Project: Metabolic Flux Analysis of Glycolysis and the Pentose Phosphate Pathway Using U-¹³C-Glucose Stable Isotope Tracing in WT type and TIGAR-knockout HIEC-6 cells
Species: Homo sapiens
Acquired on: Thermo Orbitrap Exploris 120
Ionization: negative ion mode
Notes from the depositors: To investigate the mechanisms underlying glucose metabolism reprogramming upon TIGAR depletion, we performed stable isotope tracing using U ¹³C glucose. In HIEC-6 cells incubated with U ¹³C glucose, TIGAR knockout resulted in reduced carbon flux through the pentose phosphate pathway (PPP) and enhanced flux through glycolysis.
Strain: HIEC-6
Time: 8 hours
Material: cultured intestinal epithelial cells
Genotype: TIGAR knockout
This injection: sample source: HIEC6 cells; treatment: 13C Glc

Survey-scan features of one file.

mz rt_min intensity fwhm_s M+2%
228.945 5.32 2.9e5 3 -
113.016 5.32 2.7e5 2 -
563.015 5.32 2.6e5 2 -
225.966 5.32 2.4e5 3 -
178.844 5.32 2.0e5 4 -
564.024 5.32 1.9e5 2 -
188.002 5.32 1.9e5 2 -
575.969 5.32 1.8e5 3 -
84.939 5.33 1.7e6 3 -
349.019 5.33 1.6e6 2 49
191.020 5.33 1.3e6 2 -
337.063 5.33 1.3e6 3 11
132.049 5.33 1.2e6 2 -
243.976 5.33 1.2e6 3 24
166.960 5.33 1.2e6 3 -
102.932 5.33 9.2e5 3 -
187.984 5.33 8.4e5 3 -
163.966 5.33 7.4e5 2 -
315.069 5.33 6.6e5 3 -
339.070 5.33 6.4e5 3 25
211.028 5.33 5.0e5 2 -
244.974 5.33 4.6e5 3 -
249.985 5.33 4.6e5 3 -
263.982 5.33 4.6e5 3 -
540.036 5.33 4.4e5 2 -
374.005 5.33 4.1e5 3 -
169.974 5.33 3.4e5 2 -
337.050 5.33 3.3e5 3 -
129.019 5.33 2.7e5 2 -
332.850 5.33 2.6e5 2 -
554.996 5.33 2.5e5 1 -
199.966 5.33 2.4e5 2 -
97.931 5.33 2.4e5 3 -
552.990 5.33 2.4e5 2 -
266.909 5.33 2.4e5 3 -
109.934 5.33 2.1e5 3 -
202.982 5.33 2.0e5 2 -
137.987 5.33 2.0e5 3 -
240.051 5.33 1.9e5 2 -
196.036 5.33 1.9e5 3 -
553.987 5.33 1.9e5 3 -
85.939 5.33 1.9e5 3 -
141.985 5.33 1.8e5 2 -
562.018 5.33 1.8e5 3 -
140.956 5.33 1.7e5 2 -
138.969 5.33 1.7e5 3 -
229.959 5.33 1.7e5 2 -
120.032 5.33 1.7e5 28 -
181.976 5.33 1.6e6 3 27
98.939 5.33 1.5e6 3 -
201.981 5.33 1.4e6 2 -
201.071 5.33 1.3e6 2 11
98.025 5.33 1.2e6 3 -
132.030 5.33 1.1e6 1 -
261.987 5.33 9.4e5 3 -
140.984 5.33 9.4e5 1 -
193.026 5.33 9.2e5 3 21
138.949 5.33 5.9e5 3 -
221.077 5.33 5.6e5 2 -
228.961 5.33 5.5e5 3 -
225.981 5.33 5.4e5 2 -
209.950 5.33 4.9e5 3 -
137.965 5.33 4.8e5 3 -
133.052 5.33 4.3e5 2 -
140.981 5.33 4.2e5 3 -
218.067 5.33 4.2e5 2 -
103.949 5.33 3.7e5 2 -
170.035 5.33 3.5e5 2 -
354.030 5.33 3.2e5 2 -
263.993 5.33 2.6e5 2 -
382.122 5.33 2.5e5 3 -
187.976 5.33 2.5e5 3 -
302.052 5.33 2.3e5 2 -
85.029 5.33 2.2e5 2 -
331.008 5.33 2.1e5 2 -
305.938 5.33 2.1e5 3 -
253.987 5.33 1.9e5 4 -
298.130 5.33 1.9e5 4 -
508.092 5.33 1.9e5 1 -
117.919 5.33 1.8e5 3 -
544.039 5.33 1.7e5 2 -
372.963 5.34 1.6e6 2 -
203.087 5.34 1.4e6 3 -
215.961 5.34 1.4e6 3 -
111.009 5.34 1.3e6 2 -
246.971 5.34 1.2e6 3 -
86.954 5.34 9.4e5 3 -
318.091 5.34 4.8e5 3 -
228.964 5.34 3.8e5 2 -
361.051 5.34 3.3e5 3 -
273.883 5.34 3.2e5 16 -
112.012 5.34 3.0e5 2 -
543.040 5.34 2.8e5 2 -
132.924 5.34 2.8e5 3 -
248.978 5.34 2.6e5 3 -
113.926 5.34 2.4e5 3 -
265.148 5.34 2.3e5 3 -
565.022 5.34 2.2e5 2 -
506.085 5.34 2.1e5 3 -
141.988 5.34 2.0e5 3 -
203.056 5.34 1.9e5 3 -
574.971 5.34 1.9e5 1 -
353.027 5.34 1.9e5 3 -
173.009 5.34 9.0e5 2 -
359.045 5.34 6.0e5 3 -
133.014 5.34 3.6e5 3 -
218.942 5.34 3.2e5 15 -
542.042 5.34 2.6e5 2 -
528.080 5.34 2.0e5 3 -
317.992 5.34 1.9e5 2 -
250.988 5.34 1.9e5 3 -
336.001 5.35 3.6e5 2 -
307.115 5.35 2.6e5 3 -
321.002 5.35 1.9e5 2 -
327.029 5.35 1.9e5 2 -
135.040 5.35 5.0e5 3 -
88.040 5.36 1.3e6 3 -
141.017 5.36 1.2e6 4 -
143.976 5.36 5.2e5 2 -
125.965 5.36 5.1e5 2 -
115.004 5.36 4.8e5 3 -
301.065 5.36 4.1e5 2 -
231.956 5.36 2.6e5 2 -
335.003 5.36 2.4e5 2 -
356.985 5.36 2.1e5 2 -
338.008 5.36 1.7e5 1 -
357.983 5.36 2.6e5 2 -
250.031 5.36 1.8e5 3 -
248.969 5.36 1.3e6 4 14
247.971 5.36 6.0e5 4 -
426.162 5.36 3.3e5 3 -
249.966 5.36 2.8e5 3 -
298.879 5.36 1.8e5 3 -
238.940 5.36 1.8e5 2 -
217.854 5.37 1.3e6 7 -
236.971 5.37 9.2e5 2 -
132.900 5.37 2.5e5 8 -
315.894 5.37 1.8e5 3 -
316.890 5.37 6.0e5 3 12
238.913 5.37 3.7e5 4 -
176.895 5.38 1.0e6 4 -
236.953 5.38 6.9e5 12 -
340.926 5.38 1.9e5 2 -
136.892 5.38 1.4e6 2 -
192.911 5.38 1.2e6 13 -
304.979 5.38 4.7e5 13 -
177.903 5.38 3.3e5 12 -
270.003 5.38 2.1e5 19 -
231.062 5.39 2.4e5 2 -
263.080 5.39 1.7e5 2 -
177.895 5.39 1.7e5 12 -
202.026 5.39 3.0e5 12 -
240.871 5.40 2.3e5 18 -
117.929 5.40 1.6e6 3 -
114.934 5.40 7.3e5 4 -
203.023 5.40 3.2e5 3 -
261.073 5.40 1.9e5 2 -
196.910 5.41 3.0e5 13 -
114.934 5.41 5.6e5 1 -
135.895 5.41 5.2e5 6 -
257.078 5.43 2.0e5 2 -
345.142 5.43 1.8e5 2 -
176.895 5.44 8.9e5 3 -
114.934 5.44 6.5e5 1 -
136.892 5.44 1.3e6 4 -
99.926 5.45 3.3e5 5 -
317.977 5.45 1.9e5 11 -
137.892 5.46 1.7e5 9 -
116.972 5.46 2.8e5 9 -
211.929 5.46 2.6e5 10 -
191.984 5.47 6.8e5 9 -
117.929 5.47 1.4e6 2 -
188.056 5.47 3.5e5 2 -
114.934 5.48 6.6e5 7 -
481.983 5.48 1.9e5 9 -
194.911 5.48 1.7e5 9 -
114.934 5.49 6.1e5 2 -
136.892 5.50 1.4e6 3 -
273.966 5.50 3.2e5 2 22
130.051 5.50 2.3e5 2 -
176.895 5.50 8.2e5 2 -
135.895 5.50 5.4e5 4 -
217.003 5.50 4.7e5 20 -
118.927 5.50 3.5e5 3 -
323.146 5.50 3.3e5 10 -
114.020 5.50 3.3e5 2 -
88.040 5.50 2.8e5 2 -
73.029 5.51 1.3e6 1 -
236.971 5.51 1.4e6 11 -
191.984 5.52 7.4e5 7 -
99.009 5.53 3.4e5 2 -
174.016 5.53 1.9e5 2 -
78.959 5.54 3.2e5 3 -
176.895 5.54 9.2e5 2 -
117.929 5.55 1.4e6 3 -
214.859 5.55 8.4e5 2 -
480.184 5.55 5.5e5 3 -
172.001 5.55 2.5e5 1 -
136.892 5.56 1.7e6 4 -
193.903 5.56 6.0e5 1 -
178.884 5.56 4.8e5 1 -
132.900 5.56 2.9e5 4 -
273.942 5.56 1.9e5 2 -
650.037 5.56 1.8e5 3 -
628.056 5.56 1.6e6 2 7
179.892 5.56 1.3e6 1 -
619.118 5.56 1.2e6 2 13
634.076 5.56 7.5e5 2 -
135.895 5.56 6.2e5 4 -
99.926 5.56 3.9e5 4 -
661.994 5.56 3.2e5 2 -
265.043 5.56 2.3e5 2 -
159.939 5.56 2.3e5 13 -
194.901 5.56 2.0e5 4 -
100.934 5.56 1.9e5 3 -
215.859 5.56 1.7e5 3 -
272.926 5.57 1.7e6 2 -
214.859 5.57 1.6e6 2 -
617.111 5.57 1.6e6 2 -
349.903 5.57 1.3e6 2 5
193.903 5.57 1.2e6 1 -
269.932 5.57 7.5e5 2 -
706.000 5.57 7.4e5 1 9
197.895 5.57 5.6e5 2 -
268.916 5.57 5.4e5 2 -
636.083 5.57 4.9e5 2 11
302.534 5.57 4.5e5 2 -
197.903 5.57 4.2e5 2 -
111.020 5.57 3.9e5 2 -
364.968 5.57 3.5e5 2 -
270.923 5.57 3.4e5 2 -
253.915 5.57 3.4e5 2 -
712.020 5.57 3.3e5 1 71
633.073 5.57 2.8e5 2 -
316.779 5.57 2.7e5 2 -
194.900 5.57 2.5e5 2 -
101.024 5.57 2.4e5 2 -
744.995 5.57 2.4e5 2 -
164.905 5.57 2.3e5 2 -
494.047 5.57 2.2e5 2 -
669.012 5.57 2.0e5 2 77
305.543 5.57 1.9e5 2 -
78.959 5.57 1.1e6 2 -
199.851 5.57 8.2e5 3 -
218.852 5.57 8.0e5 3 -
172.001 5.57 7.9e5 2 -
222.902 5.57 4.3e5 2 -
662.992 5.57 3.9e5 3 8
181.900 5.57 3.4e5 2 -
235.905 5.57 3.0e5 2 -
235.979 5.57 2.3e5 20 -
801.065 5.57 2.1e5 2 -
200.950 5.58 2.3e5 2 -
168.989 5.58 2.7e5 3 -
200.851 5.58 1.7e5 4 -
137.892 5.59 2.4e5 11 -
300.049 5.60 1.7e5 2 -
192.911 5.60 1.1e6 5 -
114.934 5.60 6.1e5 2 -
141.017 5.60 1.6e6 2 -
176.895 5.60 9.4e5 3 -
370.923 5.61 2.0e5 5 -
117.929 5.62 1.4e6 1 -
135.895 5.62 5.4e5 4 -
118.927 5.62 3.8e5 1 -
141.017 5.62 1.6e6 2 -
201.025 5.62 9.4e5 1 -
96.970 5.62 4.5e5 2 -
78.959 5.62 3.0e5 2 -
132.900 5.62 2.4e5 3 -
238.969 5.62 2.3e5 19 -
369.925 5.63 1.7e5 5 36
99.926 5.63 3.2e5 3 -
201.026 5.64 9.0e5 2 -
176.895 5.64 8.9e5 2 -
211.929 5.64 2.1e5 4 -
118.927 5.65 3.6e5 2 -
190.986 5.65 2.7e5 19 20
141.017 5.65 1.6e6 1 -
117.929 5.65 1.4e6 2 -
114.934 5.65 6.5e5 2 -
273.883 5.65 3.6e5 5 -
78.959 5.66 1.5e6 1 -
218.852 5.66 7.4e5 1 -
147.030 5.66 1.8e5 2 -
214.859 5.66 1.7e6 1 -
271.926 5.66 7.3e5 1 -
276.821 5.66 4.4e5 1 -
336.069 5.66 3.9e5 2 -
215.859 5.66 1.8e5 1 -
213.908 5.67 7.9e5 21 -
601.714 5.67 2.6e5 4 -
426.013 5.67 1.9e5 2 -
469.800 5.67 7.6e5 2 -
196.900 5.67 7.3e5 1 -
567.777 5.67 5.4e5 2 -
267.962 5.67 4.7e5 6 -
197.898 5.67 3.2e5 5 -
602.712 5.67 2.6e5 3 -
202.969 5.68 4.5e5 3 -
667.717 5.68 3.5e5 4 -
197.900 5.68 3.1e5 6 -
252.862 5.68 1.7e5 8 -
349.841 5.68 1.4e6 6 -
348.843 5.68 1.2e6 6 -
258.851 5.68 1.1e6 4 -
436.828 5.68 1.1e6 4 -
254.913 5.68 8.1e5 4 -
174.947 5.68 7.2e5 5 -
448.815 5.68 7.2e5 6 -
80.963 5.68 6.1e5 4 -
350.839 5.68 5.3e5 6 -
212.910 5.68 4.3e5 7 -
330.879 5.68 3.5e5 5 -
397.890 5.68 3.3e5 5 -
251.864 5.68 3.2e5 5 -
160.930 5.68 2.4e5 4 -
706.813 5.68 2.3e5 1 -
274.867 5.68 2.1e5 3 -
332.828 5.68 1.8e5 1 -
606.758 5.68 1.7e5 5 -
390.900 5.69 1.6e6 4 -
398.886 5.69 1.3e6 5 -
196.951 5.69 6.3e5 3 -
416.850 5.69 5.6e5 4 -
260.939 5.69 5.5e5 3 -
202.932 5.69 5.1e5 5 -
196.884 5.69 3.0e5 2 -
128.035 5.69 2.6e5 5 -
732.723 5.69 1.8e5 2 -
429.807 5.69 1.8e5 7 -
412.870 5.69 6.6e5 4 -
296.895 5.69 4.7e5 5 -
298.858 5.69 4.5e5 4 -
684.831 5.69 4.3e5 2 -
232.856 5.69 2.9e5 4 -
510.859 5.69 2.5e5 3 -
554.779 5.69 2.2e5 3 -
169.918 5.69 1.9e5 9 -
569.740 5.69 1.8e5 2 -
237.902 5.69 1.7e5 3 -
178.940 5.69 1.6e6 4 -
331.831 5.69 4.6e5 5 -
250.866 5.69 4.4e5 6 -
180.889 5.69 3.9e5 6 -
196.887 5.69 3.7e5 6 -
232.902 5.69 3.5e5 3 -
534.805 5.69 2.7e5 4 -
642.774 5.69 2.0e5 4 -
666.719 5.69 2.0e5 2 -
488.877 5.70 8.2e5 4 -
412.882 5.70 5.6e5 5 -
608.836 5.70 2.2e5 3 -
300.909 5.70 2.0e5 4 -
220.931 5.70 1.9e5 4 -
416.843 5.70 6.0e5 4 -
586.854 5.70 5.1e5 3 -
177.940 5.70 3.1e5 4 -
610.800 5.70 2.9e5 4 -
318.877 5.70 2.8e5 8 -
259.858 5.70 2.2e5 5 -
634.745 5.70 1.9e5 3 -
415.845 5.71 9.1e5 4 -
168.921 5.71 4.0e5 7 -
318.920 5.71 2.7e5 4 -
374.911 5.71 2.4e5 5 -
214.906 5.71 1.9e5 7 -
138.971 5.71 1.8e5 3 -
630.818 5.71 2.2e5 4 -
762.733 5.71 2.0e5 6 -
434.864 5.72 5.3e5 8 -
336.888 5.72 5.3e5 8 -
665.753 5.72 2.1e5 3 -
296.870 5.72 1.7e5 5 -
176.890 5.72 1.7e6 6 -
180.883 5.72 8.8e5 7 -
234.029 5.72 6.4e5 2 -
180.900 5.72 4.2e5 8 -
544.797 5.72 3.5e5 5 -
232.013 5.72 3.0e5 2 -
330.833 5.72 3.0e5 5 -
96.960 5.73 1.3e6 4 -
540.054 5.73 3.9e5 2 -
169.985 5.73 4.0e5 6 -
535.037 5.73 3.5e5 2 -
532.841 5.73 3.4e5 7 -
664.756 5.73 3.1e5 4 -
566.779 5.74 4.7e5 4 -
265.148 5.74 3.0e5 8 -
170.916 5.74 1.8e5 4 -
468.802 5.74 5.0e5 7 -
342.993 5.74 4.0e5 3 -
589.759 5.74 2.7e5 5 -
388.065 5.75 6.0e5 2 -
152.986 5.75 2.7e5 3 -
391.075 5.75 2.2e5 2 -
156.982 5.75 2.2e5 3 -
470.797 5.75 2.0e5 8 -
624.177 5.75 1.7e5 2 -
134.895 5.75 1.6e6 2 -
